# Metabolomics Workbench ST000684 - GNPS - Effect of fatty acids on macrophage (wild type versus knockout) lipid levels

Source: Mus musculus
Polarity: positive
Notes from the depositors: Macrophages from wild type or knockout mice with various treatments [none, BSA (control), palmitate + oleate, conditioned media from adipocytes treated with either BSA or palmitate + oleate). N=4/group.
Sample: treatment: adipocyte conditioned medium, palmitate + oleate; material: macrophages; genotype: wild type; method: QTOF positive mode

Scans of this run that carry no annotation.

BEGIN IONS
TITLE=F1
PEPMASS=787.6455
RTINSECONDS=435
184.073 999
185.076 92
END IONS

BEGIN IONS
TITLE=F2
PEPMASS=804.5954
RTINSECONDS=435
804.601 999
605.552 139
415.320 127
746.582 101
663.573 79
390.278 57
387.289 47
389.307 33
184.073 31
418.310 26
619.566 24
416.293 21
413.267 10
538.326 9
786.580 8
414.274 8
417.336 6
580.539 6
END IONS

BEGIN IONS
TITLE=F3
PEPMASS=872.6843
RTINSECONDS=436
814.635 999
184.073 110
END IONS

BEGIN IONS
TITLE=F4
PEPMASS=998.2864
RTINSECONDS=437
998.288 999
371.102 153
429.091 144
355.071 140
445.120 104
963.245 87
281.052 69
503.105 51
341.014 41
519.146 38
921.598 21
963.292 20
297.084 20
266.997 18
947.193 15
656.646 14
981.627 11
940.694 10
221.089 9
579.540 8
938.602 7
415.032 7
579.554 6
573.479 6
741.190 6
667.196 6
605.545 5
995.103 5
END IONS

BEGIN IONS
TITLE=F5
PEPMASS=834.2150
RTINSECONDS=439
834.217 999
776.612 681
606.553 672
747.574 640
775.578 587
371.101 303
651.590 293
355.069 262
445.119 237
605.550 232
184.072 222
429.085 150
746.575 137
650.592 103
341.017 93
791.479 82
281.049 74
774.577 69
693.602 48
266.997 41
223.062 39
693.564 34
746.539 33
END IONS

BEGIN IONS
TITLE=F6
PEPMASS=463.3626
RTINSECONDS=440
463.363 999
88.112 182
380.263 45
446.123 28
342.027 24
445.467 14
338.340 9
83.081 9
59.063 8
END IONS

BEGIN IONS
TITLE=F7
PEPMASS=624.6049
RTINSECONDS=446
624.598 999
59.064 114
548.542 49
353.272 42
607.520 36
589.506 35
589.539 31
547.480 28
264.271 28
566.567 17
607.552 15
589.476 14
575.546 14
607.589 12
589.584 12
327.266 12
519.446 11
606.564 11
571.506 10
571.577 10
557.531 10
557.546 10
519.461 9
606.537 9
323.256 9
340.299 7
339.282 7
525.539 7
101.109 7
300.268 7
123.116 7
368.284 6
266.288 6
564.277 6
561.564 6
314.272 6
END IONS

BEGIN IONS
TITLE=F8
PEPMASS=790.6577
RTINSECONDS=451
605.551 999
184.073 369
185.076 51
264.269 40
186.078 38
END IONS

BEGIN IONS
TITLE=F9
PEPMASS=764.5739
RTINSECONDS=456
579.532 999
663.459 202
102.128 108
607.393 76
101.108 41
551.328 37
END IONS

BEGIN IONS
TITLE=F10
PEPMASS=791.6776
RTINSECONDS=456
606.551 999
184.073 681
185.077 187
186.078 163
605.551 88
187.081 39
END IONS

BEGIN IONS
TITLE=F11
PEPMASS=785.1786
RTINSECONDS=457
600.512 999
644.605 778
602.527 507
643.583 459
184.066 451
578.513 373
123.095 272
184.078 220
622.612 193
605.597 191
644.559 131
623.615 129
600.480 127
207.993 74
184.094 70
642.605 65
END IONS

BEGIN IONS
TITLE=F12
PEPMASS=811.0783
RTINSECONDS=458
752.585 999
751.580 700
627.587 476
628.589 342
787.668 323
184.073 278
750.578 126
626.583 124
776.584 87
649.624 74
648.629 56
631.623 51
630.618 39
END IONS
